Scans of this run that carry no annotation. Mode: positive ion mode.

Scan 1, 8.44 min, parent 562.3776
144.083, 20 | 177.105, 12 | 218.989, 13 | 225.074, 12 | 288.924, 21 | 314.336, 16 | 322.736, 11 | 323.233, 17 | 328.860, 13 | 412.919, 16 | 441.359, 14 | 453.468, 14 | 479.220, 13 | 497.114, 12 | 497.172, 12 | 518.322, 12 | 523.277, 13 | 530.764, 15 | 551.368, 18 | 551.875, 10 | 559.342, 9 | 559.409, 100 | 559.511, 11 | 559.602, 18 | 560.399, 32 | 560.582, 11

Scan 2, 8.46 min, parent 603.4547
120.006, 81 | 185.136, 72 | 189.034, 70 | 220.985, 69 | 272.961, 89 | 273.151, 67 | 288.916, 73 | 332.958, 88 | 333.249, 81 | 346.228, 70 | 355.222, 80 | 362.933, 80 | 371.237, 73 | 378.352, 81 | 427.823, 86 | 430.940, 84 | 464.468, 75 | 515.012, 80 | 517.136, 72 | 543.833, 81 | 558.756, 72 | 570.360, 97 | 582.329, 73 | 585.471, 83 | 586.483, 72 | 601.420, 98 | 601.488, 100 | 601.566, 73

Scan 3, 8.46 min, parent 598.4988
158.968, 46 | 177.119, 53 | 212.245, 55 | 267.146, 53 | 278.183, 51 | 288.919, 63 | 294.889, 54 | 300.293, 59 | 309.186, 53 | 309.287, 43 | 331.116, 54 | 479.809, 47 | 499.709, 43 | 509.288, 49 | 524.284, 49 | 529.949, 45 | 546.486, 59 | 561.969, 45 | 562.049, 47 | 562.362, 67 | 562.620, 43 | 562.875, 48 | 563.380, 99 | 581.473, 60 | 595.379, 100 | 596.462, 81

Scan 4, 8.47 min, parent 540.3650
200.948, 70 | 216.133, 89 | 226.953, 91 | 258.933, 65 | 261.874, 81 | 288.920, 89 | 298.169, 83 | 342.871, 85 | 379.189, 70 | 416.989, 98 | 417.240, 89 | 421.982, 65 | 422.260, 74 | 438.225, 81 | 447.303, 72 | 480.480, 80 | 507.874, 93 | 510.285, 98 | 529.370, 85 | 529.879, 74 | 530.371, 72 | 537.369, 80 | 537.420, 80 | 537.873, 80 | 538.348, 78 | 538.383, 100 | 538.447, 81 | 538.643, 72

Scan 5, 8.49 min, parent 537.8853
132.016, 51 | 133.086, 56 | 135.058, 56 | 240.116, 65 | 265.159, 72 | 278.210, 53 | 283.181, 53 | 287.159, 54 | 298.172, 61 | 299.300, 54 | 320.178, 81 | 335.224, 52 | 343.321, 71 | 366.276, 55 | 397.315, 69 | 400.924, 69 | 414.769, 52 | 417.241, 65 | 430.911, 52 | 481.254, 54 | 489.851, 56 | 517.394, 52 | 529.370, 100 | 529.875, 66 | 529.884, 88 | 530.375, 60 | 535.018, 52 | 537.878, 88

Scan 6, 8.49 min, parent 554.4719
177.115, 22 | 186.093, 31 | 194.934, 28 | 220.929, 25 | 226.956, 20 | 289.931, 34 | 299.300, 24 | 306.859, 21 | 323.136, 27 | 327.224, 30 | 343.320, 20 | 350.891, 23 | 407.674, 21 | 427.864, 25 | 429.895, 23 | 452.198, 22 | 504.328, 30 | 519.442, 28 | 537.435, 100 | 538.440, 33 | 539.438, 24 | 551.351, 25 | 551.839, 20 | 552.620, 25

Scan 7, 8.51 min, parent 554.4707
113.135, 29 | 158.959, 29 | 163.159, 32 | 176.933, 33 | 243.228, 29 | 272.257, 29 | 287.193, 30 | 390.879, 46 | 411.815, 38 | 415.823, 31 | 418.864, 29 | 518.346, 34 | 518.842, 40 | 519.338, 20 | 537.444, 73 | 538.440, 68 | 551.347, 29 | 552.394, 36 | 554.471, 100

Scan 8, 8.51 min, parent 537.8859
144.080, 76 | 177.108, 57 | 184.890, 51 | 200.948, 47 | 255.142, 64 | 263.125, 45 | 289.237, 55 | 306.891, 57 | 327.202, 70 | 330.916, 63 | 343.985, 48 | 377.068, 49 | 378.848, 63 | 417.234, 86 | 481.257, 53 | 498.477, 67 | 507.354, 55 | 510.011, 54 | 525.966, 65 | 529.866, 52 | 530.370, 49 | 531.374, 48 | 534.572, 61 | 535.365, 77 | 536.333, 52 | 537.879, 100

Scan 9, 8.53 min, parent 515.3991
166.090, 41 | 177.118, 32 | 188.099, 35 | 210.117, 47 | 226.948, 33 | 232.129, 40 | 254.139, 42 | 276.156, 44 | 279.230, 30 | 313.304, 30 | 317.215, 42 | 330.280, 31 | 344.254, 41 | 366.273, 42 | 373.214, 30 | 378.910, 34 | 380.868, 37 | 393.232, 46 | 395.221, 100 | 395.745, 41 | 418.917, 36 | 441.789, 41 | 463.439, 30 | 478.084, 35 | 488.302, 30 | 507.355, 58 | 508.143, 34 | 508.704, 31

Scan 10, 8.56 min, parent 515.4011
125.130, 26 | 141.162, 24 | 158.964, 24 | 177.131, 25 | 210.117, 27 | 254.137, 25 | 255.145, 27 | 276.152, 26 | 300.220, 25 | 314.322, 24 | 322.242, 24 | 322.757, 35 | 344.258, 45 | 366.261, 28 | 394.096, 26 | 395.225, 52 | 415.259, 31 | 422.251, 31 | 447.256, 41 | 460.135, 33 | 464.754, 24 | 467.301, 28 | 467.569, 28 | 481.339, 32 | 485.847, 25 | 492.859, 26 | 507.351, 100 | 507.855, 51

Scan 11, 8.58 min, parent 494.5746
133.088, 65 | 144.080, 49 | 177.109, 100 | 188.105, 67 | 203.126, 60 | 210.118, 57 | 226.956, 78 | 265.269, 52 | 276.149, 46 | 288.922, 62 | 299.331, 46 | 308.898, 60 | 313.303, 49 | 322.232, 63 | 327.198, 45 | 344.257, 55 | 351.749, 48 | 373.218, 73 | 373.813, 43 | 402.831, 47 | 420.229, 45 | 421.258, 49 | 441.797, 47 | 460.833, 45 | 481.260, 51 | 485.337, 43 | 486.329, 45

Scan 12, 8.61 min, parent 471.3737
111.066, 44 | 144.080, 100 | 165.872, 42 | 171.102, 35 | 177.113, 51 | 184.987, 35 | 188.106, 55 | 192.770, 35 | 195.020, 35 | 200.953, 60 | 221.076, 50 | 222.018, 50 | 232.125, 43 | 233.070, 37 | 276.162, 54 | 319.074, 35 | 333.877, 48 | 337.154, 47 | 342.860, 53 | 385.836, 50 | 388.969, 43 | 403.846, 35 | 415.255, 43 | 434.201, 38 | 436.277, 50 | 437.787, 39 | 468.538, 55 | 469.304, 55

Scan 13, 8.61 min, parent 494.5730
133.093, 44 | 158.961, 56 | 166.092, 44 | 188.105, 52 | 189.036, 43 | 189.099, 39 | 190.926, 51 | 210.117, 40 | 224.927, 49 | 254.151, 50 | 256.957, 35 | 288.921, 100 | 308.919, 41 | 320.174, 43 | 322.239, 45 | 329.185, 40 | 344.254, 40 | 357.147, 50 | 362.936, 41 | 373.217, 41 | 402.308, 35 | 435.230, 40 | 455.322, 35 | 460.797, 47 | 471.337, 37 | 481.264, 39 | 487.172, 45 | 492.543, 39

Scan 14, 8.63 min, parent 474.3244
75.057, 13 | 166.098, 11 | 177.115, 11 | 221.137, 12 | 232.132, 15 | 254.148, 27 | 304.913, 11 | 329.174, 13 | 337.154, 13 | 351.196, 37 | 351.710, 11 | 352.208, 12 | 407.160, 12 | 416.809, 12 | 439.491, 15 | 463.267, 11 | 463.326, 28 | 463.824, 46 | 464.313, 11 | 471.305, 40 | 471.365, 100 | 471.820, 12 | 471.850, 23 | 472.274, 12 | 472.332, 29 | 472.366, 39

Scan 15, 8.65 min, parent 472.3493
133.985, 38 | 177.107, 39 | 188.104, 60 | 189.075, 44 | 199.118, 55 | 200.949, 42 | 203.032, 45 | 223.235, 44 | 232.131, 53 | 257.072, 40 | 276.158, 43 | 299.279, 39 | 313.201, 40 | 351.199, 81 | 360.880, 38 | 377.226, 42 | 392.115, 47 | 423.178, 58 | 430.793, 43 | 458.371, 49 | 463.323, 100 | 463.834, 45

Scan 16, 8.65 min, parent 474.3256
102.072, 39 | 125.136, 41 | 135.049, 34 | 144.073, 40 | 177.109, 38 | 188.101, 38 | 210.114, 37 | 232.129, 58 | 254.141, 59 | 265.172, 37 | 276.152, 88 | 335.905, 38 | 348.208, 37 | 351.198, 100 | 351.701, 41 | 366.790, 35 | 387.150, 34 | 400.916, 37 | 432.167, 39 | 452.824, 35 | 454.222, 39 | 455.288, 41 | 459.373, 35 | 463.323, 74 | 464.257, 37 | 471.233, 45 | 471.362, 95 | 472.357, 70

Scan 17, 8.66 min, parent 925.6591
161.018, 9 | 226.949, 18 | 231.105, 13 | 247.940, 13 | 252.884, 12 | 288.925, 10 | 301.204, 19 | 363.922, 9 | 430.927, 9 | 499.166, 11 | 532.021, 10 | 565.970, 9 | 630.966, 9 | 648.198, 10 | 657.360, 12 | 658.477, 9 | 664.030, 9 | 677.987, 16 | 678.971, 8 | 679.041, 13 | 734.835, 9 | 860.953, 10 | 878.577, 9 | 921.664, 9 | 921.879, 6 | 922.008, 100 | 923.013, 49

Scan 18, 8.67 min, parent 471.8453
158.994, 59 | 166.087, 100 | 201.106, 58 | 232.129, 66 | 295.012, 69 | 296.199, 69 | 342.270, 69 | 344.752, 61 | 345.259, 59 | 351.204, 83 | 351.712, 97 | 359.245, 72 | 377.210, 64 | 385.023, 58 | 424.130, 56 | 452.337, 66 | 463.324, 88 | 463.838, 72 | 464.317, 56 | 468.536, 92 | 469.878, 59

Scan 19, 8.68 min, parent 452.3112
63.893, 28 | 133.081, 33 | 144.075, 30 | 155.096, 33 | 169.197, 29 | 201.111, 29 | 224.164, 32 | 277.155, 35 | 277.205, 37 | 279.219, 37 | 295.190, 29 | 329.181, 30 | 339.650, 32 | 346.321, 29 | 368.171, 33 | 371.248, 31 | 403.702, 38 | 408.253, 57 | 413.295, 30 | 433.356, 32 | 441.314, 38 | 441.820, 34 | 442.314, 30 | 449.274, 27 | 449.300, 63 | 449.800, 100 | 449.924, 37 | 450.287, 56

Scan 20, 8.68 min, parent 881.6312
158.956, 3 | 219.180, 3 | 226.946, 3 | 242.924, 2 | 271.116, 2 | 301.207, 3 | 315.208, 2 | 346.891, 2 | 437.729, 2 | 480.567, 2 | 549.242, 3 | 552.764, 2 | 630.907, 3 | 634.877, 2 | 641.145, 2 | 650.754, 2 | 660.241, 3 | 678.450, 2 | 751.784, 3 | 785.916, 2 | 801.867, 3 | 805.585, 2 | 814.210, 2 | 876.820, 3 | 877.649, 4 | 881.619, 100

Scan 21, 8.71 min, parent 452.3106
115.110, 51 | 144.074, 59 | 156.102, 86 | 166.090, 72 | 177.153, 64 | 178.115, 59 | 183.213, 67 | 188.100, 72 | 207.050, 54 | 221.141, 58 | 232.132, 73 | 239.145, 64 | 245.131, 68 | 254.140, 58 | 276.146, 53 | 306.152, 56 | 313.212, 63 | 329.200, 62 | 329.687, 55 | 337.183, 62 | 343.133, 51 | 397.261, 54 | 409.674, 62 | 430.841, 51 | 441.308, 100 | 441.810, 95 | 449.295, 64 | 449.992, 56

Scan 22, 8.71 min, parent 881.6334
195.243, 79 | 226.948, 79 | 323.179, 62 | 336.953, 77 | 372.699, 74 | 377.288, 84 | 392.896, 64 | 437.180, 69 | 466.885, 54 | 477.862, 70 | 492.263, 64 | 533.027, 87 | 534.540, 72 | 592.803, 59 | 644.101, 100 | 728.543, 64 | 829.402, 70 | 838.390, 61 | 878.654, 52 | 879.426, 52 | 879.604, 69 | 879.652, 59 | 879.819, 70

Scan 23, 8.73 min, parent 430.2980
155.099, 76 | 158.955, 100 | 188.102, 61 | 226.951, 100 | 246.054, 58 | 252.881, 63 | 259.076, 72 | 262.954, 61 | 307.682, 55 | 341.281, 54 | 361.936, 47 | 362.966, 80 | 363.862, 49 | 384.875, 49 | 408.136, 51 | 410.286, 49 | 416.208, 62 | 419.291, 47 | 427.309, 59 | 427.785, 55 | 428.234, 57 | 428.307, 49 | 428.774, 65

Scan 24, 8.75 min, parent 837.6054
158.966, 78 | 180.896, 50 | 194.945, 49 | 213.093, 47 | 226.951, 100 | 256.154, 37 | 277.036, 39 | 343.144, 38 | 362.932, 67 | 425.812, 37 | 431.167, 49 | 451.314, 38 | 453.159, 37 | 491.301, 46 | 553.251, 46 | 630.852, 46 | 634.875, 33 | 635.755, 39 | 636.387, 40 | 681.305, 33 | 695.333, 37 | 766.870, 41 | 770.876, 34 | 801.648, 33 | 804.976, 39 | 832.781, 40 | 833.555, 36 | 833.634, 52

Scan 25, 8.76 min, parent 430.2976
158.962, 50 | 191.157, 41 | 226.954, 44 | 235.125, 40 | 238.119, 50 | 287.905, 36 | 307.171, 42 | 311.295, 41 | 321.126, 44 | 329.181, 52 | 357.340, 41 | 363.926, 52 | 395.369, 37 | 400.036, 55 | 405.768, 45 | 427.294, 56 | 427.341, 100 | 427.785, 49 | 427.818, 42 | 428.336, 46

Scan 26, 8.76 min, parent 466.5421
177.123, 40 | 195.883, 43 | 239.145, 38 | 298.172, 40 | 302.798, 37 | 349.737, 39 | 351.850, 56 | 384.165, 38 | 430.290, 42 | 430.790, 100 | 431.294, 55 | 442.149, 48 | 456.376, 45 | 458.231, 45 | 463.383, 44 | 464.286, 40

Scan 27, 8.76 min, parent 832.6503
113.135, 38 | 128.954, 43 | 141.159, 34 | 158.968, 36 | 226.953, 100 | 290.921, 33 | 301.221, 37 | 352.907, 40 | 390.974, 41 | 492.873, 37 | 535.285, 34 | 560.846, 40 | 591.142, 33 | 599.289, 33 | 619.939, 41 | 623.959, 33 | 624.495, 35 | 626.850, 36 | 628.844, 37 | 676.861, 37 | 677.772, 34 | 695.779, 34 | 696.855, 66 | 749.549, 40 | 763.407, 41 | 801.637, 38 | 824.984, 50 | 829.769, 33

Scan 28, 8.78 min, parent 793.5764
220.928, 2 | 226.945, 1 | 242.924, 1 | 263.125, 1 | 350.892, 1 | 362.919, 2 | 430.922, 2 | 475.273, 1 | 515.549, 1 | 519.819, 1 | 537.212, 1 | 554.240, 1 | 586.955, 1 | 589.853, 1 | 594.496, 2 | 618.404, 1 | 654.782, 1 | 658.387, 1 | 659.445, 1 | 660.810, 1 | 677.809, 1 | 679.089, 1 | 682.267, 1 | 729.028, 1 | 773.620, 1 | 789.614, 2 | 792.032, 1 | 793.565, 100

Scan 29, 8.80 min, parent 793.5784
133.088, 64 | 135.056, 53 | 136.055, 63 | 174.948, 60 | 207.133, 48 | 226.950, 74 | 235.128, 53 | 263.128, 94 | 274.235, 51 | 294.941, 54 | 302.220, 62 | 371.160, 64 | 431.908, 48 | 463.097, 48 | 508.368, 49 | 527.410, 53 | 572.443, 56 | 573.024, 58 | 600.337, 59 | 675.325, 48 | 691.200, 53 | 722.263, 53 | 745.823, 51 | 748.619, 60 | 769.463, 60 | 775.109, 51 | 789.605, 100 | 790.614, 69

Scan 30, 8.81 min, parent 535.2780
153.054, 8 | 184.890, 10 | 241.135, 9 | 299.053, 9 | 314.309, 11 | 354.195, 8 | 372.092, 9 | 408.286, 12 | 428.379, 9 | 433.200, 9 | 434.210, 10 | 437.243, 9 | 448.215, 8 | 452.296, 10 | 462.228, 10 | 463.227, 9 | 463.276, 10 | 474.228, 10 | 478.237, 10 | 493.280, 10 | 498.265, 9 | 503.279, 10 | 504.239, 11 | 507.271, 27 | 521.895, 9 | 533.161, 9 | 533.400, 10 | 535.273, 100

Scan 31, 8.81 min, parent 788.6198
107.964, 26 | 226.951, 18 | 228.948, 24 | 232.897, 25 | 252.865, 21 | 310.282, 22 | 347.801, 26 | 359.937, 22 | 420.214, 25 | 449.891, 21 | 457.291, 22 | 478.785, 25 | 523.583, 28 | 566.886, 21 | 602.284, 20 | 608.817, 24 | 682.709, 32 | 771.568, 33 | 785.030, 26 | 785.538, 23 | 786.051, 51 | 786.535, 22 | 786.949, 27 | 787.039, 20 | 788.608, 100

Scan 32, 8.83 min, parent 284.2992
101.064, 70 | 107.914, 60 | 139.126, 76 | 140.829, 65 | 159.080, 56 | 182.998, 57 | 186.196, 62 | 197.231, 84 | 200.988, 60 | 217.117, 59 | 222.119, 94 | 226.108, 63 | 235.116, 83 | 241.945, 60 | 242.159, 60 | 243.126, 62 | 243.876, 57 | 244.123, 100 | 258.936, 60 | 282.277, 65

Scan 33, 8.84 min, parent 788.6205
127.043, 100 | 171.118, 66 | 184.885, 57 | 282.893, 62 | 333.205, 61 | 362.940, 61 | 392.869, 59 | 410.839, 62 | 440.866, 71 | 609.484, 57 | 652.131, 84 | 652.899, 57 | 683.291, 69 | 719.398, 62 | 775.513, 61 | 785.543, 62

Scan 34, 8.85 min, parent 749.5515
158.963, 19 | 204.049, 12 | 226.949, 13 | 324.035, 11 | 328.236, 11 | 423.262, 13 | 434.902, 11 | 450.807, 14 | 463.182, 11 | 484.063, 13 | 494.146, 13 | 502.747, 13 | 609.518, 11 | 623.511, 11 | 631.432, 11 | 648.401, 13 | 675.469, 12 | 709.379, 100 | 709.480, 13 | 710.390, 26 | 711.378, 28 | 711.600, 12 | 712.379, 23 | 713.375, 17 | 738.888, 14 | 745.583, 16 | 746.571, 15 | 746.838, 22

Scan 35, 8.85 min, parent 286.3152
69.000, 11 | 106.090, 13 | 199.965, 13 | 216.930, 16 | 238.945, 12 | 268.302, 9 | 275.012, 13 | 284.250, 11 | 284.294, 100 | 284.339, 15

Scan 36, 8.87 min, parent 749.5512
115.089, 17 | 268.987, 17 | 289.078, 16 | 335.257, 12 | 362.926, 15 | 367.172, 15 | 430.907, 21 | 494.568, 17 | 508.542, 16 | 509.328, 12 | 586.805, 18 | 598.977, 12 | 621.803, 15 | 664.210, 12 | 679.275, 19 | 682.547, 13 | 685.071, 13 | 685.258, 16 | 703.105, 12 | 709.376, 100 | 710.382, 30 | 711.375, 41 | 712.388, 20 | 713.403, 12 | 724.799, 12 | 730.581, 12 | 745.578, 16 | 746.568, 19

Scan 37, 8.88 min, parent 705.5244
133.091, 43 | 216.921, 38 | 226.951, 100 | 227.957, 46 | 266.961, 49 | 296.015, 38 | 351.175, 64 | 362.216, 40 | 420.250, 45 | 430.909, 47 | 430.957, 44 | 438.179, 38 | 498.920, 67 | 634.857, 41 | 641.201, 59 | 647.247, 49 | 665.940, 46 | 671.131, 43 | 682.407, 48 | 685.521, 26 | 703.485, 43 | 703.607, 51

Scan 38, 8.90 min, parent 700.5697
158.964, 48 | 195.143, 54 | 222.140, 48 | 226.950, 100 | 248.963, 43 | 353.214, 57 | 372.269, 54 | 401.228, 48 | 407.996, 50 | 442.983, 44 | 448.074, 47 | 459.284, 50 | 465.820, 44 | 480.934, 48 | 490.288, 50 | 498.904, 52 | 554.010, 46 | 554.329, 49 | 566.885, 54 | 589.682, 44 | 615.088, 44 | 641.146, 44 | 683.542, 84 | 690.818, 47 | 692.424, 50 | 697.383, 47 | 698.496, 48 | 698.985, 54

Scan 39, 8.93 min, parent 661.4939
186.115, 78 | 224.054, 67 | 226.949, 100 | 230.924, 52 | 273.174, 61 | 304.295, 70 | 341.296, 61 | 344.915, 57 | 365.150, 58 | 393.105, 52 | 411.872, 58 | 479.861, 58 | 525.825, 54 | 545.193, 63 | 555.130, 60 | 560.945, 54 | 625.117, 66 | 638.769, 52 | 642.506, 57 | 658.448, 49 | 658.984, 69

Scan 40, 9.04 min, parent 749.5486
158.967, 7 | 200.952, 6 | 220.937, 8 | 226.951, 11 | 254.079, 8 | 257.267, 6 | 265.195, 6 | 301.221, 9 | 313.265, 6 | 362.927, 7 | 446.867, 6 | 466.572, 6 | 475.104, 6 | 479.112, 6 | 488.176, 6 | 489.896, 6 | 521.245, 7 | 523.164, 8 | 589.470, 6 | 621.273, 7 | 651.766, 7 | 674.338, 7 | 695.348, 6 | 709.380, 100 | 710.383, 30 | 711.382, 43 | 712.379, 14 | 747.868, 8

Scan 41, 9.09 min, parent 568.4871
90.978, 32 | 117.096, 32 | 137.127, 32 | 177.115, 68 | 200.934, 30 | 226.956, 29 | 258.155, 28 | 265.162, 40 | 294.944, 28 | 311.258, 38 | 313.275, 30 | 314.304, 33 | 327.198, 31 | 347.173, 32 | 360.975, 28 | 363.919, 33 | 408.020, 35 | 418.799, 43 | 430.919, 32 | 434.180, 29 | 435.114, 32 | 452.257, 32 | 463.398, 33 | 499.913, 31 | 551.449, 88 | 552.453, 100 | 553.455, 57 | 565.398, 37

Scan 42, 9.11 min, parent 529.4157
157.001, 80 | 158.964, 65 | 201.123, 84 | 226.946, 67 | 236.081, 78 | 275.207, 64 | 277.202, 98 | 311.928, 69 | 338.811, 67 | 346.788, 76 | 347.085, 73 | 352.806, 67 | 353.102, 64 | 374.892, 93 | 387.139, 87 | 395.781, 65 | 413.930, 67 | 452.232, 64 | 459.139, 64 | 495.331, 76 | 495.842, 85 | 496.826, 73 | 507.354, 100 | 515.698, 75 | 525.602, 71 | 525.838, 71 | 526.820, 91 | 527.350, 95

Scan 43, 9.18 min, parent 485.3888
129.993, 43 | 204.974, 40 | 243.141, 39 | 255.050, 35 | 275.240, 54 | 286.320, 42 | 288.929, 36 | 303.099, 31 | 305.073, 32 | 327.216, 39 | 365.697, 39 | 369.983, 42 | 386.231, 29 | 418.876, 41 | 426.190, 32 | 437.287, 38 | 438.174, 32 | 442.191, 43 | 443.267, 37 | 444.944, 43 | 445.835, 45 | 477.331, 39 | 482.537, 100 | 483.345, 31 | 483.522, 31

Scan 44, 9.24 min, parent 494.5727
133.086, 24 | 185.128, 24 | 220.934, 22 | 221.938, 26 | 226.950, 100 | 242.283, 22 | 253.147, 29 | 262.928, 21 | 270.318, 24 | 288.921, 56 | 289.928, 28 | 292.955, 28 | 349.228, 23 | 351.123, 26 | 356.419, 25 | 362.928, 48 | 367.279, 22 | 368.180, 26 | 381.295, 39 | 386.244, 27 | 393.228, 29 | 403.275, 32 | 424.906, 20 | 471.798, 26 | 491.346, 21 | 492.525, 20 | 492.557, 38 | 493.006, 27

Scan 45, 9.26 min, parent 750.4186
274.106, 9 | 285.974, 8 | 304.907, 10 | 311.260, 9 | 385.227, 9 | 392.289, 9 | 479.216, 9 | 495.275, 8 | 497.252, 9 | 498.322, 8 | 544.938, 9 | 576.344, 10 | 589.494, 8 | 597.099, 12 | 604.513, 8 | 677.954, 9 | 693.337, 12 | 695.355, 17 | 696.341, 8 | 696.383, 9 | 706.809, 8 | 709.379, 100 | 710.287, 8 | 710.385, 52 | 711.186, 9 | 711.376, 62 | 712.382, 34 | 748.528, 9

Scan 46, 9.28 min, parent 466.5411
128.952, 66 | 129.987, 93 | 180.960, 100 | 188.848, 69 | 189.089, 74 | 192.958, 91 | 262.918, 88 | 276.258, 71 | 291.244, 74 | 314.848, 84 | 325.663, 69 | 329.250, 91 | 330.985, 69 | 341.704, 71 | 345.351, 79 | 353.258, 67 | 354.936, 88 | 398.060, 83 | 398.915, 78 | 406.177, 76 | 423.122, 69 | 424.187, 84 | 429.281, 83 | 430.803, 86 | 430.894, 72 | 432.188, 67 | 442.371, 74 | 459.066, 86

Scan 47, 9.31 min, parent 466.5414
135.049, 74 | 184.893, 91 | 220.928, 74 | 224.907, 72 | 226.944, 65 | 244.963, 65 | 263.128, 82 | 265.970, 78 | 272.948, 80 | 280.095, 78 | 307.156, 91 | 314.312, 89 | 351.194, 80 | 354.255, 69 | 365.702, 70 | 390.195, 76 | 399.818, 76 | 416.705, 89 | 417.831, 76 | 459.178, 96 | 462.159, 78 | 464.251, 96 | 464.326, 100 | 464.425, 78

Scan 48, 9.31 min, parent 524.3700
115.960, 6 | 174.157, 6 | 185.136, 12 | 194.998, 8 | 213.011, 7 | 256.961, 8 | 295.238, 6 | 306.893, 6 | 320.862, 8 | 321.201, 7 | 321.884, 8 | 324.763, 7 | 381.393, 6 | 385.239, 8 | 389.850, 6 | 391.250, 7 | 391.277, 7 | 392.979, 7 | 395.291, 8 | 405.352, 7 | 435.717, 8 | 448.251, 7 | 483.898, 7 | 513.360, 9 | 513.856, 8 | 521.354, 6 | 521.604, 7 | 522.597, 100

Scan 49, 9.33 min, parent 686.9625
223.230, 41 | 226.961, 43 | 243.170, 57 | 299.256, 43 | 306.895, 49 | 413.911, 41 | 414.872, 50 | 416.258, 58 | 416.880, 44 | 421.328, 41 | 428.874, 47 | 434.874, 43 | 487.930, 41 | 504.879, 46 | 547.343, 46 | 587.009, 46 | 599.753, 45 | 617.530, 49 | 618.430, 41 | 618.865, 44 | 655.374, 47 | 658.398, 43 | 666.742, 55 | 669.571, 44 | 684.483, 100 | 684.630, 47 | 684.958, 44 | 685.423, 79

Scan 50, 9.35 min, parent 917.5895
158.961, 26 | 174.938, 37 | 220.929, 44 | 226.954, 100 | 227.949, 38 | 302.902, 32 | 306.895, 31 | 387.253, 34 | 447.903, 33 | 543.954, 28 | 546.840, 33 | 562.238, 31 | 565.963, 29 | 579.265, 27 | 586.956, 30 | 603.815, 33 | 607.419, 34 | 608.400, 33 | 621.260, 28 | 623.254, 34 | 665.428, 37 | 677.984, 26 | 781.845, 31 | 789.992, 21 | 839.083, 32

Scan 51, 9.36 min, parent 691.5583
123.946, 6 | 218.910, 6 | 219.219, 5 | 220.934, 5 | 226.951, 11 | 252.274, 5 | 252.878, 6 | 291.972, 5 | 325.958, 7 | 353.259, 6 | 381.059, 5 | 418.856, 4 | 420.887, 6 | 421.908, 6 | 475.204, 5 | 558.860, 5 | 566.919, 6 | 574.864, 5 | 575.842, 4 | 627.369, 6 | 647.105, 5 | 661.398, 5 | 687.548, 4 | 689.456, 4 | 689.520, 5 | 691.548, 100

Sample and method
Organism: Cyanobacteria
Acquired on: maXis
Preparation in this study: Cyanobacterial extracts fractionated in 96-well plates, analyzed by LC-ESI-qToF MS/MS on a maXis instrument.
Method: LC-ESI-qToF MS/MS, maXis
Title: Cyanobacteria
